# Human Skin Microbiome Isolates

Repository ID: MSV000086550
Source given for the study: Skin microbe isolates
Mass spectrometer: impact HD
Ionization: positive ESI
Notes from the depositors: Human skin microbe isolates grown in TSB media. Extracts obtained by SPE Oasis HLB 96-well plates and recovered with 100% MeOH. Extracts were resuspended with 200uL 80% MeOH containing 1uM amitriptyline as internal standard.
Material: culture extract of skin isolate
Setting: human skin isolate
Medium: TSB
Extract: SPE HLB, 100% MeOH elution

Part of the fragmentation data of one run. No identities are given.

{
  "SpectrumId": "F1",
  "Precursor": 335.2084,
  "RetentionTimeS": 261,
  "ms2": {"335.209": 100, "174.105": 33, "220.114": 31, "148.985": 11, "333.153": 11, "317.197": 10, "130.972": 9, "333.190": 9, "145.075": 6, "187.005": 5, "211.128": 5, "221.117": 4, "303.115": 4, "166.998": 4}
}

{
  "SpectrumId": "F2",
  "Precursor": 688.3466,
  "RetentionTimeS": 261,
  "ms2": {"335.140": 100, "363.136": 60, "183.127": 59, "211.124": 52, "268.057": 30, "336.143": 24, "326.196": 22, "364.139": 15, "460.193": 13, "116.040": 10, "229.137": 8, "212.127": 7, "184.130": 7, "70.027": 5, "250.044": 5, "269.059": 5, "461.196": 4, "327.200": 4, "337.145": 3, "365.141": 2}
}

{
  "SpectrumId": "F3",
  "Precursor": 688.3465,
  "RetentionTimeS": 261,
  "ms2": {"335.139": 100, "183.127": 62, "363.136": 54, "211.124": 51, "268.057": 32, "336.143": 21, "326.196": 16, "364.138": 13, "460.194": 11, "116.040": 11, "229.136": 10, "250.045": 8, "212.128": 8, "184.130": 7, "70.026": 6, "269.061": 5, "327.198": 4, "461.194": 4, "337.146": 3}
}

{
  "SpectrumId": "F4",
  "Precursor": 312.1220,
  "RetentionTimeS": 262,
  "ms2": {"185.049": 100, "167.036": 67, "266.114": 62, "213.046": 27, "248.101": 20, "186.052": 11, "195.034": 11, "168.039": 8, "267.117": 8, "140.022": 5, "181.053": 4, "249.104": 3, "194.050": 3, "214.049": 3, "312.122": 3}
}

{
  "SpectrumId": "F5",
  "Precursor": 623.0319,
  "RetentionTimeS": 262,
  "ms2": {"540.004": 100, "623.032": 96, "477.985": 38, "558.015": 33, "475.989": 22, "393.962": 21, "455.982": 18, "415.965": 14, "413.970": 13, "331.943": 11, "351.950": 9, "541.007": 9, "289.930": 6, "457.979": 6, "290.914": 5, "287.934": 5, "353.947": 5, "373.955": 4, "269.922": 4}
}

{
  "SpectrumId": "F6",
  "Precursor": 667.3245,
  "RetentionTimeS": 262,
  "ms2": {"264.098": 100, "292.095": 99, "265.100": 19, "293.097": 18, "213.046": 4, "185.048": 4, "473.271": 4, "360.183": 3, "229.134": 3}
}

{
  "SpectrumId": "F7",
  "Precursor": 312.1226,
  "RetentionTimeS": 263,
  "ms2": {"185.049": 100, "167.036": 70, "266.114": 47, "213.046": 25, "248.102": 17, "186.052": 13, "195.034": 10, "168.040": 8, "267.116": 7, "140.022": 5, "181.054": 4, "194.049": 4, "214.050": 3, "249.101": 2}
}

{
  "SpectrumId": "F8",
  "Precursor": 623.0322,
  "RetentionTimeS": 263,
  "ms2": {"540.003": 100, "623.031": 94, "477.985": 39, "558.014": 33, "393.963": 23, "475.990": 22, "455.982": 21, "413.970": 15, "415.965": 15, "331.943": 12, "541.006": 10, "351.950": 9, "289.929": 7, "457.979": 7, "353.947": 6, "269.923": 5, "290.914": 5, "395.960": 5, "329.948": 4, "125.962": 4, "478.980": 4, "287.934": 4, "373.956": 4}
}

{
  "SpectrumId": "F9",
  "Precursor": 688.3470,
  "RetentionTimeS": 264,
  "ms2": {"335.139": 100, "183.127": 56, "363.136": 55, "211.124": 52, "268.056": 31, "336.143": 21, "326.196": 17, "364.138": 14, "116.039": 12, "229.136": 10, "184.130": 10, "460.190": 10, "70.026": 7, "461.196": 6, "250.045": 6, "579.277": 5, "212.130": 4, "269.058": 4, "337.144": 4, "327.199": 4, "230.095": 2, "365.145": 2}
}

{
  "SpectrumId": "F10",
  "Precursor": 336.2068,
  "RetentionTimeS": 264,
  "ms2": {"136.048": 100, "165.030": 54, "123.014": 25, "147.016": 14, "119.019": 12, "130.973": 11, "182.062": 11, "91.020": 9, "137.051": 9, "148.985": 9, "166.034": 7, "120.052": 6, "160.052": 5, "186.049": 4, "164.996": 4}
}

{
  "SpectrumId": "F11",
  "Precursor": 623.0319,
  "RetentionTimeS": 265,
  "ms2": {"540.004": 100, "623.032": 91, "477.985": 37, "558.015": 34, "393.963": 21, "455.982": 19, "475.989": 19, "415.966": 14, "413.970": 13, "331.943": 12, "541.008": 10, "351.950": 9, "457.980": 6, "289.929": 6, "353.944": 4}
}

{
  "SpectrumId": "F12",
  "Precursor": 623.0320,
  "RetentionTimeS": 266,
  "ms2": {"540.004": 100, "623.031": 87, "477.985": 40, "558.015": 33, "393.963": 25, "475.989": 23, "455.981": 21, "413.970": 17, "331.944": 15, "415.966": 15, "541.007": 10, "351.950": 10, "289.930": 8, "457.979": 7, "353.946": 6, "269.923": 5, "290.915": 5, "373.955": 5, "291.925": 4, "125.962": 4, "395.958": 4, "329.946": 4, "287.934": 4, "311.937": 4, "333.939": 4}
}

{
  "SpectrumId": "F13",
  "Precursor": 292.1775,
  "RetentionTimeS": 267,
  "ms2": {"120.051": 100, "166.062": 15, "121.054": 12, "103.022": 6, "148.987": 3, "131.022": 3, "107.017": 3}
}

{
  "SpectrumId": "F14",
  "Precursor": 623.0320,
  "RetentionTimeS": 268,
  "ms2": {"540.004": 100, "623.031": 78, "477.984": 37, "558.015": 34, "393.964": 23, "475.988": 21, "455.982": 18, "413.970": 16, "331.943": 14, "415.966": 13, "541.007": 11, "351.951": 9, "289.930": 7, "457.980": 6, "373.956": 5, "125.962": 5, "353.945": 4, "269.922": 4, "291.926": 4, "395.958": 4, "329.947": 4, "478.981": 4, "287.934": 4, "290.914": 4, "349.955": 4, "333.937": 4}
}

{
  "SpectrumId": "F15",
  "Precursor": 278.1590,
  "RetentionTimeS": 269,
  "ms2": {"185.049": 100, "167.036": 77, "213.043": 14, "191.063": 13, "233.117": 11, "140.021": 10, "117.040": 9, "218.089": 8, "186.051": 7, "105.038": 7, "129.042": 5, "194.048": 5, "148.988": 5, "262.115": 4, "192.067": 4, "168.040": 4, "130.973": 4, "195.034": 4, "91.018": 4, "112.958": 4, "205.079": 4, "224.060": 4, "204.067": 4}
}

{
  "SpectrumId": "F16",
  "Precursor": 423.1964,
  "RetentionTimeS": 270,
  "ms2": {"280.130": 100, "185.049": 26, "281.134": 23, "213.046": 19, "167.036": 11, "195.034": 7, "308.127": 5, "186.052": 3, "214.049": 3, "262.119": 3, "224.063": 2, "282.136": 2}
}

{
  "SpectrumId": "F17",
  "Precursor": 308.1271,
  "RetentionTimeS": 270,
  "ms2": {"185.049": 100, "167.036": 65, "280.129": 30, "213.047": 21, "195.034": 16, "168.042": 12, "130.973": 8, "186.052": 8, "148.987": 8, "140.020": 7, "187.006": 5, "224.065": 5, "91.020": 4, "120.050": 4, "243.158": 4}
}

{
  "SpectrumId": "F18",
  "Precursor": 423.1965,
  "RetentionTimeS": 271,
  "ms2": {"280.130": 100, "281.133": 23, "185.049": 21, "213.046": 17, "167.036": 7, "308.127": 6, "195.034": 5, "186.052": 3, "214.050": 3, "224.063": 2, "262.119": 2}
}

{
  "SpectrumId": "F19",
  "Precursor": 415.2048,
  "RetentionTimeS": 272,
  "ms2": {"119.055": 100, "135.052": 14, "120.058": 14, "107.053": 9, "91.020": 4, "133.036": 4, "117.041": 2}
}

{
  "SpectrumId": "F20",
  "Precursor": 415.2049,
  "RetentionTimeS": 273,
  "ms2": {"119.055": 100, "135.052": 14, "120.058": 13, "107.053": 8, "91.020": 4, "133.037": 2}
}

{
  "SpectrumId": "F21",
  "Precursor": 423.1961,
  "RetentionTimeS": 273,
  "ms2": {"280.130": 100, "130.973": 30, "185.050": 25, "148.986": 24, "281.134": 24, "213.046": 18, "167.036": 12, "166.998": 9, "112.960": 7, "98.941": 5, "308.126": 5, "195.036": 5, "211.124": 5, "262.119": 4, "100.958": 4, "70.026": 4, "374.151": 3, "247.913": 3, "212.062": 3, "225.064": 3, "274.918": 3, "421.291": 3, "393.963": 3, "120.050": 3, "125.961": 2, "415.968": 2, "290.916": 2, "186.052": 2}
}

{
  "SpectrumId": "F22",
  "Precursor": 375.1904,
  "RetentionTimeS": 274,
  "ms2": {"375.190": 100, "358.187": 94, "343.163": 61, "359.190": 26, "211.059": 18, "344.166": 16, "319.125": 11, "179.029": 8, "302.120": 7, "360.187": 6, "154.991": 5, "195.062": 5, "345.163": 4, "287.096": 3, "212.063": 3, "320.128": 2, "138.994": 2, "126.993": 2}
}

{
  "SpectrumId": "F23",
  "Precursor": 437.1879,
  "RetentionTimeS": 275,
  "ms2": {"437.188": 100, "397.173": 34, "398.176": 7, "415.184": 5, "303.107": 3, "375.189": 2, "399.174": 2, "416.186": 1}
}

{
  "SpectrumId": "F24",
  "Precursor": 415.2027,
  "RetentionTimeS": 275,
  "ms2": {"119.055": 100, "135.052": 13, "120.058": 13, "107.053": 11, "91.020": 8, "130.971": 4, "133.037": 3, "105.037": 3, "117.037": 2, "148.984": 2, "136.054": 2, "375.189": 2}
}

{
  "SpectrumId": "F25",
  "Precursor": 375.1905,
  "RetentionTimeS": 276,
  "ms2": {"375.190": 100, "358.187": 90, "343.163": 55, "359.190": 26, "211.059": 18, "344.166": 16, "319.124": 10, "302.121": 7, "179.030": 7, "360.188": 6, "154.991": 5, "195.063": 4, "345.163": 3, "287.097": 3, "315.130": 2, "212.063": 2, "194.055": 2, "126.992": 2, "138.994": 2, "320.127": 2}
}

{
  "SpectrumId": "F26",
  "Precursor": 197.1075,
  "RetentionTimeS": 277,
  "ms2": {"154.047": 100, "124.082": 62, "98.027": 49, "70.027": 46, "197.108": 45, "169.109": 25, "153.041": 22, "100.043": 16, "141.111": 12, "120.998": 11, "152.083": 10, "95.014": 9, "111.996": 8, "72.041": 8, "99.029": 7, "135.063": 6, "98.940": 6, "130.974": 6, "123.063": 5, "126.050": 5, "155.051": 4, "127.054": 4}
}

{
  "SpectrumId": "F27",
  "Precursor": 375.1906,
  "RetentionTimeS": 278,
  "ms2": {"358.186": 100, "375.190": 93, "343.162": 71, "359.190": 28, "344.166": 21, "211.059": 18, "319.124": 11, "179.030": 9, "302.120": 8, "360.186": 6, "154.991": 5, "345.163": 5, "195.063": 5, "287.096": 4, "320.128": 3, "194.055": 3, "315.130": 3, "126.992": 3, "212.063": 3, "130.974": 2}
}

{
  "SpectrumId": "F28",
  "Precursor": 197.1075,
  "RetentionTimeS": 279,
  "ms2": {"154.047": 100, "98.026": 61, "70.026": 51, "124.083": 49, "197.107": 43, "169.110": 35, "141.112": 24, "72.043": 24, "153.040": 14, "111.995": 11, "100.043": 10, "155.051": 10, "98.941": 9, "152.080": 8, "195.094": 8, "167.034": 7, "137.043": 6, "152.996": 6, "125.084": 5}
}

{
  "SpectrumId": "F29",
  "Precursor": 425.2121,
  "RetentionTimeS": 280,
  "ms2": {"266.114": 100, "280.131": 95, "185.048": 37, "130.974": 34, "213.047": 31, "281.131": 26, "267.118": 21, "148.986": 19, "167.037": 19, "212.063": 16, "248.102": 12, "195.034": 10, "262.118": 8, "214.052": 7, "166.999": 7, "112.960": 7, "98.941": 5, "308.126": 4, "294.111": 4, "282.138": 4, "186.050": 4, "223.031": 3, "393.965": 3, "263.116": 3, "249.108": 3, "413.970": 3, "224.063": 3, "100.958": 3}
}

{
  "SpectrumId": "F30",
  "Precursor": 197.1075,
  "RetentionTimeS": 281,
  "ms2": {"154.047": 100, "70.027": 61, "124.083": 49, "169.110": 45, "197.109": 40, "98.026": 39, "153.041": 23, "141.111": 20, "155.051": 18, "100.041": 15, "72.043": 13, "111.997": 10, "130.974": 8, "152.080": 7, "120.999": 6, "180.081": 6, "125.043": 6, "153.114": 6, "137.042": 5, "109.047": 5, "99.027": 5, "170.114": 4}
}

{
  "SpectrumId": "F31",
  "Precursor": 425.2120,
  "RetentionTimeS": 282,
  "ms2": {"280.130": 100, "130.973": 88, "148.986": 65, "185.049": 27, "112.959": 20, "213.046": 20, "166.999": 19, "281.136": 14, "266.112": 13, "98.944": 13, "393.969": 12, "413.964": 8, "308.128": 7, "215.122": 7, "351.955": 7, "373.952": 7, "262.120": 6, "353.951": 6, "167.038": 6, "150.982": 6, "245.921": 6, "269.920": 5, "248.965": 5, "274.917": 5, "131.978": 5, "195.028": 5, "254.915": 5, "287.934": 5}
}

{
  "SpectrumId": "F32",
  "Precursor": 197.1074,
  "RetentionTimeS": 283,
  "ms2": {"154.048": 100, "70.027": 63, "124.083": 61, "98.026": 59, "197.108": 46, "105.002": 44, "169.110": 32, "141.112": 27, "153.040": 26, "119.018": 26, "91.020": 25, "72.042": 23, "77.001": 15, "180.079": 14, "100.043": 11, "195.089": 8, "125.085": 8, "111.996": 7, "130.972": 6, "124.991": 5, "155.050": 5, "106.000": 5, "148.984": 5}
}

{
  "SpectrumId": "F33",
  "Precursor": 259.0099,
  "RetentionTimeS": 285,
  "ms2": {"130.973": 100, "148.986": 58, "166.999": 28, "229.042": 11, "98.942": 9, "136.048": 8, "112.958": 7, "223.031": 7, "183.034": 7, "197.111": 6, "100.958": 5, "82.946": 5, "155.036": 5, "184.968": 5, "98.029": 5}
}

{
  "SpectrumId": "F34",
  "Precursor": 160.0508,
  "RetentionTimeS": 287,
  "ms2": {"130.036": 100, "143.046": 33, "160.051": 26, "132.051": 22, "117.028": 20, "115.023": 19, "92.986": 18, "131.041": 12, "82.945": 8, "83.981": 8, "148.986": 6, "130.971": 6, "158.035": 5, "112.960": 5, "146.034": 5, "111.996": 4, "120.025": 4}
}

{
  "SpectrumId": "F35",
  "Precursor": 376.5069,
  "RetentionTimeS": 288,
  "ms2": {"255.216": 100, "256.219": 16, "374.319": 11, "148.985": 3, "130.974": 3, "257.222": 2}
}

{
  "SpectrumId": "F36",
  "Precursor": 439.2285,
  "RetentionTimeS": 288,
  "ms2": {"280.129": 100, "281.133": 26, "212.062": 20, "185.049": 19, "213.047": 17, "437.188": 10, "262.119": 9, "167.037": 8, "308.126": 5, "195.033": 5, "186.053": 3, "214.050": 3, "130.974": 2, "263.122": 2, "309.132": 2}
}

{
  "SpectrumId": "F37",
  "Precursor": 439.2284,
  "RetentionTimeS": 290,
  "ms2": {"280.131": 100, "281.134": 29, "185.048": 29, "212.063": 19, "213.046": 15, "437.187": 14, "262.119": 8, "167.036": 7, "308.127": 6, "195.035": 6, "186.050": 5, "214.049": 4}
}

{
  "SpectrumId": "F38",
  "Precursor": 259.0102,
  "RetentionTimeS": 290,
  "ms2": {"130.973": 100, "148.986": 70, "166.999": 31, "112.959": 13, "136.048": 11, "166.952": 9, "100.957": 7, "120.050": 6, "98.940": 6, "107.016": 6, "184.969": 6, "109.033": 5}
}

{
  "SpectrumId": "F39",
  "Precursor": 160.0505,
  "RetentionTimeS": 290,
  "ms2": {"130.036": 100, "143.046": 40, "160.051": 39, "92.986": 32, "132.052": 29, "115.024": 25, "117.028": 15, "83.979": 11, "111.996": 10, "82.944": 10, "131.041": 8, "142.037": 6, "98.942": 6, "120.026": 5, "130.970": 5, "158.032": 5, "129.025": 5}
}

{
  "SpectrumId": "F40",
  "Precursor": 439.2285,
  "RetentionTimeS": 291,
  "ms2": {"280.131": 100, "437.188": 34, "281.135": 22, "185.049": 22, "213.047": 19, "212.061": 17, "167.037": 15, "262.118": 10, "195.034": 8, "132.075": 4, "308.125": 4, "303.104": 4, "230.052": 3, "130.972": 3, "148.983": 3, "166.998": 3, "169.110": 3, "255.212": 3, "105.038": 2, "263.123": 2, "168.040": 2, "282.142": 2, "205.016": 2, "186.057": 2, "171.037": 2}
}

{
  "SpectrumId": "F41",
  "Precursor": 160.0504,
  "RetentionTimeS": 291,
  "ms2": {"130.036": 100, "132.052": 44, "160.051": 34, "143.045": 26, "92.986": 18, "115.022": 18, "131.040": 16, "117.030": 11, "74.972": 8, "105.037": 7, "112.959": 7, "130.975": 7}
}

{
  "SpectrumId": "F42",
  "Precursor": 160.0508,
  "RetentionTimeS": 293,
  "ms2": {"130.037": 100, "160.051": 30, "117.026": 24, "92.987": 20, "115.023": 17, "143.046": 16, "132.052": 15, "120.024": 12, "131.043": 11, "103.022": 8, "83.978": 6, "130.974": 6, "128.020": 6, "158.035": 4, "111.998": 4, "148.987": 4}
}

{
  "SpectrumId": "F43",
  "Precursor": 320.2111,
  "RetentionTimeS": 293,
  "ms2": {"120.051": 100, "166.062": 23, "121.055": 12, "103.021": 4, "131.020": 4, "149.033": 2}
}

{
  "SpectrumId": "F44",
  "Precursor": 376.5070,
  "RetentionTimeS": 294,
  "ms2": {"255.216": 100, "130.974": 26, "223.028": 14, "148.985": 14, "256.219": 12, "374.315": 8, "318.233": 7, "166.998": 7, "320.247": 7, "70.026": 5, "331.112": 4, "120.050": 4, "209.016": 3, "166.062": 3, "257.092": 3, "131.981": 3, "166.953": 3}
}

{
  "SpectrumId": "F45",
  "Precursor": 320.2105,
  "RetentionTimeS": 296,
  "ms2": {"120.051": 100, "166.061": 17, "121.054": 10, "130.973": 5, "103.022": 5, "131.024": 3, "149.033": 3, "148.985": 2, "107.018": 2}
}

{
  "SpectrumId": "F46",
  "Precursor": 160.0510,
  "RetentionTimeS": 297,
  "ms2": {"130.036": 100, "160.049": 45, "117.028": 26, "143.046": 25, "132.052": 25, "115.024": 14, "92.985": 13, "142.035": 10, "131.041": 10, "148.986": 9, "83.978": 8, "120.026": 8, "158.035": 7, "111.998": 6, "112.958": 6, "144.035": 5, "105.036": 5}
}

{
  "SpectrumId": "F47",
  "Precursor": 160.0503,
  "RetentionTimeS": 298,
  "ms2": {"130.037": 100, "160.050": 33, "143.046": 26, "132.052": 18, "115.024": 15, "92.986": 12, "142.038": 12, "117.027": 10, "131.039": 9, "111.996": 7, "82.945": 5, "148.985": 5, "83.979": 5, "120.024": 4, "65.965": 4, "103.022": 4}
}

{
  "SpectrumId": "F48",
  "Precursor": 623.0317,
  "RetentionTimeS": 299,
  "ms2": {"540.004": 100, "623.032": 87, "477.986": 39, "558.015": 31, "475.990": 25, "393.963": 23, "455.983": 22, "413.970": 16, "415.966": 14, "331.943": 13, "541.005": 11, "351.951": 10, "289.929": 9, "457.978": 6, "291.927": 5, "333.939": 5, "353.946": 5, "290.916": 5, "269.923": 5, "373.956": 5, "287.934": 5, "395.961": 4, "125.962": 4}
}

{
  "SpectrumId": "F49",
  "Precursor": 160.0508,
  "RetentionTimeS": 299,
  "ms2": {"130.037": 100, "143.045": 32, "132.051": 23, "115.023": 21, "160.052": 20, "117.026": 19, "92.985": 14, "142.037": 10, "130.972": 7, "111.995": 6, "105.038": 6, "131.038": 6, "112.959": 5}
}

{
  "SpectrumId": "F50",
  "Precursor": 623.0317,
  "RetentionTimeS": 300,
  "ms2": {"540.004": 100, "623.032": 84, "477.986": 42, "558.015": 35, "475.990": 24, "393.964": 22, "455.982": 21, "413.971": 14, "331.943": 13, "415.967": 13, "351.950": 9, "541.007": 8, "289.931": 7, "457.981": 6, "353.947": 5, "395.959": 5, "290.913": 4, "478.985": 4, "269.922": 4, "287.935": 4, "373.956": 4, "333.939": 4, "291.925": 4, "352.934": 4}
}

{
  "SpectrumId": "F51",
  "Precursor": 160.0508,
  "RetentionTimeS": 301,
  "ms2": {"130.036": 100, "160.051": 46, "143.045": 38, "132.051": 38, "117.025": 31, "115.024": 30, "131.043": 11, "92.986": 9, "142.038": 8, "158.035": 7, "105.040": 7, "103.022": 6, "90.011": 6, "112.960": 6, "111.999": 5}
}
